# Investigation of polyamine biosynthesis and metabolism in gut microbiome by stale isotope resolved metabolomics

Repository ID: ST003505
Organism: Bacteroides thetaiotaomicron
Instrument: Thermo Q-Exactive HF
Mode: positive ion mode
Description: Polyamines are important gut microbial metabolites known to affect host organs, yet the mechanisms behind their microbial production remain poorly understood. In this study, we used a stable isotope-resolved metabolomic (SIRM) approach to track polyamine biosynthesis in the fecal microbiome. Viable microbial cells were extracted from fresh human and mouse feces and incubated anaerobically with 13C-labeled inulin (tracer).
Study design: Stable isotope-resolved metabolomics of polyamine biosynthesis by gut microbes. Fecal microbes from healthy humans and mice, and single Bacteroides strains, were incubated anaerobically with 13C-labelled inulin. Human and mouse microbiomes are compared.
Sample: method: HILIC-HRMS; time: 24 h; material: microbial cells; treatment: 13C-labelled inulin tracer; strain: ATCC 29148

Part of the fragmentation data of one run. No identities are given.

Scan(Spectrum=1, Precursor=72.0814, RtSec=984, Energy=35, MZ=[72.0815, 55.0550, 57.0581, 56.0503, 58.4447, 57.9166, 67.5481, 58.4866, 62.6799, 58.4820, 54.3464, 60.5788, 60.6033, 58.0933], rel_int=[100, 6, 4, 3, 3, 2, 2, 2, 2, 2, 2, 2, 2, 2])

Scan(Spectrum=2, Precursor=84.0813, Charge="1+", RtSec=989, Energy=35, MZ=[84.0814, 56.0503, 55.0550, 67.0550], rel_int=[100, 16, 2, 1])

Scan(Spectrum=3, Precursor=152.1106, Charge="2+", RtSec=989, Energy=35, MZ=[84.0813, 175.1190, 70.0659, 116.0707, 70.7645, 60.4693, 65.3065, 65.2865, 73.7034, 86.8572, 58.2379, 83.7119, 73.5788, 60.0564], rel_int=[100, 52, 32, 11, 11, 10, 9, 9, 9, 9, 9, 9, 9, 9])

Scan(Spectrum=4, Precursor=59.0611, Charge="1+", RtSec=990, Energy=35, MZ=[59.0611], rel_int=[100])

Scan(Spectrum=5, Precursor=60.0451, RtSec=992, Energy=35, MZ=[59.0611, 60.0452, 60.0564, 60.0645, 60.0816, 60.0582], rel_int=[100, 7, 6, 4, 1, 1])

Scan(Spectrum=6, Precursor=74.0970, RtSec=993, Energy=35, MZ=[74.0971, 56.0503, 57.0343, 56.3121, 56.3206, 60.4049, 60.5861], rel_int=[100, 4, 2, 2, 2, 1, 1])

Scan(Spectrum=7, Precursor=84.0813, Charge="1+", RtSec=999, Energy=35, MZ=[84.0814, 56.0503, 67.0549, 55.0551], rel_int=[100, 15, 2, 1])

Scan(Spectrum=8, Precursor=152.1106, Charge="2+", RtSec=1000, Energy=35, MZ=[84.0814, 175.1190, 70.0659, 208.9749, 62.8087, 112.0872, 65.3131, 73.6530, 65.2186, 60.4735, 102.1916, 62.7139, 65.3327, 60.4317], rel_int=[100, 49, 27, 14, 12, 12, 12, 12, 11, 11, 11, 11, 11, 10])

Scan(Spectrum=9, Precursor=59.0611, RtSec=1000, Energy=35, MZ=[59.0612], rel_int=[100])

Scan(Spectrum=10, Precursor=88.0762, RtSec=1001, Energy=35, MZ=[88.0762, 70.0658, 72.0451, 68.0317, 77.0365], rel_int=[100, 6, 1, 1, 1])

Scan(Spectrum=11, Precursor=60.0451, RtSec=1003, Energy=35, MZ=[59.0611, 60.0564, 60.0452, 60.0645, 60.0815, 60.0582], rel_int=[100, 6, 6, 4, 2, 1])

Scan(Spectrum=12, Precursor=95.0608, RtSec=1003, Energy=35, MZ=[95.0609, 68.0501, 56.3697, 60.7547, 50.1582, 56.4128, 56.4682, 65.5206, 90.8962, 77.3536, 54.3631, 74.3770, 81.8098], rel_int=[100, 3, 2, 2, 1, 1, 1, 1, 1, 1, 1, 1, 1])

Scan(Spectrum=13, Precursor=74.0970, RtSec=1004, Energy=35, MZ=[74.0971, 56.0503, 70.8058, 56.4477, 67.9683, 58.1748, 51.1238, 60.4051, 60.2292, 60.5502], rel_int=[100, 8, 3, 2, 2, 2, 2, 2, 2, 2])

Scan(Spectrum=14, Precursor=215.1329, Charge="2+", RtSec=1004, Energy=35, MZ=[155.0815, 215.1339, 156.0849, 197.1033, 127.0868, 154.0974, 60.0564, 198.1070, 172.1081, 98.0605, 128.0900, 125.0070, 90.0918, 84.0813], rel_int=[100, 18, 16, 16, 13, 5, 4, 3, 3, 2, 2, 1, 1, 1])

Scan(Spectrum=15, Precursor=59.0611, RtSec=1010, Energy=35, MZ=[59.0611, 59.0354], rel_int=[100, 1])

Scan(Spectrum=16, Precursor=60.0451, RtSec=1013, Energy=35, MZ=[59.0612, 60.0452, 60.0564, 60.0645, 60.0815, 60.0581], rel_int=[100, 8, 6, 4, 1, 1])

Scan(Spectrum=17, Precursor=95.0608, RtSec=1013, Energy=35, MZ=[95.0609, 68.0501, 60.8396, 81.1398, 60.6941, 58.6151, 58.5892, 65.6815, 55.6350, 71.9716, 90.4531, 84.7865], rel_int=[100, 5, 3, 3, 3, 3, 3, 3, 3, 3, 3, 3])

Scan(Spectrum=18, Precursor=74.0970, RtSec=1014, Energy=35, MZ=[74.0971, 56.0503, 62.7638, 55.4242, 56.3296, 58.3123, 50.2082, 58.5283], rel_int=[100, 8, 2, 2, 2, 2, 2, 2])

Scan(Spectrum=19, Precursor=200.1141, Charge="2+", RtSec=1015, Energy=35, MZ=[200.1142, 141.0659, 183.0878, 74.0971, 158.0930, 129.1027, 84.0813, 282.0646, 70.0658, 56.0699, 53.0829, 54.6193, 67.8273, 65.8201], rel_int=[100, 71, 54, 20, 8, 7, 7, 6, 6, 6, 6, 6, 6, 6])

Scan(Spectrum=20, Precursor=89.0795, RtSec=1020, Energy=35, MZ=[89.0796, 72.0450, 72.0815, 70.0658, 71.0692], rel_int=[100, 71, 56, 45, 9])

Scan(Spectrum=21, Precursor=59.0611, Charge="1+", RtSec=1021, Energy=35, MZ=[59.0611], rel_int=[100])

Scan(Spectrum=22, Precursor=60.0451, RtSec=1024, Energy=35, MZ=[59.0611, 60.0451, 60.0564, 60.0645, 60.0582, 60.0815, 59.0351], rel_int=[100, 7, 7, 4, 2, 1, 1])

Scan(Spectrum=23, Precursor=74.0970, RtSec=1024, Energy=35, MZ=[74.0971, 56.0503, 54.3168, 68.2181, 60.6702, 56.3459, 60.6797, 58.4117, 52.4526, 56.3085, 60.6445, 50.9059, 70.8517, 65.4890], rel_int=[100, 7, 3, 2, 2, 2, 2, 2, 2, 2, 2, 2, 2, 2])

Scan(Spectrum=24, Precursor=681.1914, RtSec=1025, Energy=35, MZ=[459.2465, 440.4446, 599.9174, 585.0764, 495.4615, 533.0893], rel_int=[100, 88, 85, 81, 79, 73])

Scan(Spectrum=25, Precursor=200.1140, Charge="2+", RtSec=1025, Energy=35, MZ=[200.1142, 141.0658, 183.0877, 74.0970, 158.0924, 100.0760, 99.0193, 98.0604, 60.0564, 105.6083, 184.0912, 84.0814, 65.3209, 183.1127], rel_int=[100, 53, 41, 7, 6, 5, 3, 3, 3, 3, 3, 3, 3, 2])

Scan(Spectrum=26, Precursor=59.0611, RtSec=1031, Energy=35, MZ=[59.0611, 58.0659], rel_int=[100, 1])

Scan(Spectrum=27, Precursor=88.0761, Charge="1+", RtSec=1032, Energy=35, MZ=[88.0762, 70.0658, 60.9194], rel_int=[100, 6, 1])

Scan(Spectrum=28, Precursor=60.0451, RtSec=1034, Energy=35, MZ=[59.0611, 60.0452, 60.0564, 60.0645, 60.0816, 60.0582], rel_int=[100, 8, 6, 3, 1, 1])

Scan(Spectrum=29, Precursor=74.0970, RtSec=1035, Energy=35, MZ=[74.0971, 56.0502, 60.8738, 50.8265, 58.6392, 63.2384, 71.1837, 56.5051, 56.4706, 71.2285, 56.4754, 68.4484, 60.8632, 51.9714], rel_int=[100, 6, 3, 2, 2, 2, 2, 2, 2, 2, 2, 2, 2, 2])

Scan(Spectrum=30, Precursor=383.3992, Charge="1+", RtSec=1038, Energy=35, MZ=[193.1334, 207.1418, 87.9150, 327.9022], rel_int=[100, 35, 24, 22])

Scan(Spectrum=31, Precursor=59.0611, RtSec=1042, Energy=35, MZ=[59.0611, 58.0659, 59.0351, 59.0866], rel_int=[100, 1, 1, 1])

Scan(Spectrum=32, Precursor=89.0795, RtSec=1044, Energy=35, MZ=[89.0796, 72.0451, 72.0814, 70.0659, 71.0692], rel_int=[100, 55, 46, 34, 9])

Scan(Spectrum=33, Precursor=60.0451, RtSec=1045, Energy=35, MZ=[59.0611, 60.0452, 60.0564, 60.0645, 60.0816, 60.0582], rel_int=[100, 8, 6, 4, 1, 1])

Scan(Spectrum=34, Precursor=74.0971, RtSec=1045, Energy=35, MZ=[74.0971, 56.0503, 56.4802, 58.3275, 54.3928, 68.2726], rel_int=[100, 11, 3, 2, 2, 2])

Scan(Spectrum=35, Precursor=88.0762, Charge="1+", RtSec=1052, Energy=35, MZ=[88.0762, 70.0658, 72.0451, 83.9625, 50.9619], rel_int=[100, 5, 2, 1, 1])

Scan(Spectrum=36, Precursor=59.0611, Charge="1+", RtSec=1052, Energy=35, MZ=[59.0611], rel_int=[100])

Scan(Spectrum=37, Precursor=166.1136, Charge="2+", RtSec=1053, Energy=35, MZ=[120.0811, 70.0659, 175.1193, 149.0237, 60.0565, 136.5895, 157.6007, 166.1148, 121.0842, 116.0710, 137.0916, 65.2180, 65.4758, 60.3974], rel_int=[100, 32, 26, 14, 11, 10, 10, 8, 8, 7, 6, 6, 6, 6])

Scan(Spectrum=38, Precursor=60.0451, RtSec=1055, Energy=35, MZ=[59.0611, 60.0452, 60.0564, 60.0645, 60.0815, 60.0582, 59.0350], rel_int=[100, 9, 7, 4, 1, 1, 1])

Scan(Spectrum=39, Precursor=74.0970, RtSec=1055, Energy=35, MZ=[74.0971, 56.0503, 63.0326, 68.0606, 68.1969, 56.3217, 58.4491, 65.4593, 60.7205, 54.3840, 58.3092, 60.6138, 56.3425, 56.2695], rel_int=[100, 10, 3, 2, 2, 2, 2, 2, 2, 2, 2, 2, 2, 2])

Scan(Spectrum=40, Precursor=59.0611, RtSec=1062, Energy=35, MZ=[59.0611], rel_int=[100])

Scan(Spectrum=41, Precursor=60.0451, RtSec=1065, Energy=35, MZ=[59.0612, 60.0452, 60.0564, 60.0645, 60.0816, 60.0582, 59.0354], rel_int=[100, 8, 7, 4, 2, 1, 1])

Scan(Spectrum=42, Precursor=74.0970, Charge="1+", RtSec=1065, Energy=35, MZ=[74.0971, 56.0502, 58.4445, 53.9970, 54.2859, 68.1301, 58.6666, 63.0677, 62.9739, 54.3334, 56.3277, 52.4742, 58.5350, 60.7104], rel_int=[100, 4, 2, 2, 2, 2, 2, 2, 2, 2, 2, 2, 2, 2])

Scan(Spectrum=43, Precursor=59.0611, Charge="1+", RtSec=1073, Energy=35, MZ=[59.0611, 59.0351], rel_int=[100, 1])

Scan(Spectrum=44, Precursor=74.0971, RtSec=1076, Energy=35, MZ=[74.0971, 56.0502, 57.0343, 58.6268, 60.8606, 65.6834, 56.9482, 56.5051, 58.6104, 54.5173, 56.4936, 50.0222, 67.0711, 54.5214], rel_int=[100, 5, 3, 2, 2, 2, 2, 2, 2, 2, 2, 2, 2, 2])

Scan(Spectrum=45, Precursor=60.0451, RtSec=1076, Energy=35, MZ=[59.0611, 60.0452, 60.0565, 60.0645, 60.0816, 60.0582], rel_int=[100, 9, 6, 4, 2, 1])

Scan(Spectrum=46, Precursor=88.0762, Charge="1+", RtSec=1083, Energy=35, MZ=[88.0762, 70.0658, 72.0451, 55.0422], rel_int=[100, 6, 1, 1])

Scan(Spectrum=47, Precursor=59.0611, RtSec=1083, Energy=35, MZ=[59.0611], rel_int=[100])

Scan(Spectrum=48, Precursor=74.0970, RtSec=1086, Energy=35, MZ=[74.0971, 56.0503, 58.4723, 58.4196, 58.3947, 56.3839, 56.3854, 52.5200, 52.5486, 68.7390, 54.3469, 54.4008, 50.7502, 58.5067], rel_int=[100, 4, 2, 2, 2, 2, 2, 2, 2, 2, 2, 2, 2, 2])

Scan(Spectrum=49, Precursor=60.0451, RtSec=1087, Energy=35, MZ=[59.0611, 60.0452, 60.0565, 60.0645, 60.0816, 60.0582, 59.0355, 59.0875], rel_int=[100, 8, 7, 4, 2, 1, 1, 1])

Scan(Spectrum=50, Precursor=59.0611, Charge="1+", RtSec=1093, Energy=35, MZ=[59.0611, 59.0868], rel_int=[100, 1])

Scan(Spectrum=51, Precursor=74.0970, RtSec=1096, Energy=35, MZ=[74.0971, 56.0503, 56.0682, 60.3348, 58.1168, 56.0384, 54.0838, 62.6729, 54.0346, 52.0930, 62.7405, 60.2919, 53.9700, 65.1116], rel_int=[100, 7, 2, 2, 2, 2, 2, 2, 2, 2, 2, 2, 2, 2])

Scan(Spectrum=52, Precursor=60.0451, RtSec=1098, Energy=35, MZ=[59.0611, 60.0451, 60.0564, 60.0645, 60.0581, 60.0815], rel_int=[100, 8, 8, 4, 2, 2])

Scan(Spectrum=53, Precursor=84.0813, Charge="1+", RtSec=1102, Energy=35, MZ=[84.0814, 56.0502, 68.0250, 77.0705], rel_int=[100, 11, 3, 2])

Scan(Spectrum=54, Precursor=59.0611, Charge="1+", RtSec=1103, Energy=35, MZ=[59.0611], rel_int=[100])

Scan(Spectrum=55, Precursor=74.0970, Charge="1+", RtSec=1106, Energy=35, MZ=[74.0971, 56.0503, 60.4432, 70.7228, 65.3320, 60.4414, 70.7849, 63.8595, 65.3053, 65.2633, 62.8510, 50.8867, 50.3607, 53.0131], rel_int=[100, 4, 3, 2, 2, 2, 2, 2, 2, 2, 2, 2, 2, 2])

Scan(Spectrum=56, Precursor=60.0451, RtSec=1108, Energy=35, MZ=[59.0611, 60.0451, 60.0564, 60.0645, 60.0815, 60.0581, 59.0871], rel_int=[100, 10, 7, 3, 2, 1, 1])

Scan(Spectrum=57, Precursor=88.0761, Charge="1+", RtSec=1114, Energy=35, MZ=[88.0762, 70.0658, 77.9951, 52.0355], rel_int=[100, 7, 1, 1])

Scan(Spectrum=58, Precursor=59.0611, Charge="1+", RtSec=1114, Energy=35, MZ=[59.0611], rel_int=[100])

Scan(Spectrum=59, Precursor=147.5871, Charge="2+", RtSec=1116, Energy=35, MZ=[84.0813, 130.0863, 82.0531, 118.0633, 147.5873, 110.0714, 133.5898, 235.1188, 85.0846, 101.0949, 104.0660, 112.0867, 63.0955, 206.4493], rel_int=[100, 43, 20, 16, 15, 13, 7, 7, 5, 4, 4, 4, 4, 4])

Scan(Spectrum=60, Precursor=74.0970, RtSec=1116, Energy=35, MZ=[74.0971, 56.0502, 54.4562, 66.3287, 54.4157, 65.7447, 56.5143, 54.4304, 54.3805, 58.5350, 54.3896], rel_int=[100, 5, 3, 2, 2, 2, 2, 2, 2, 2, 1])
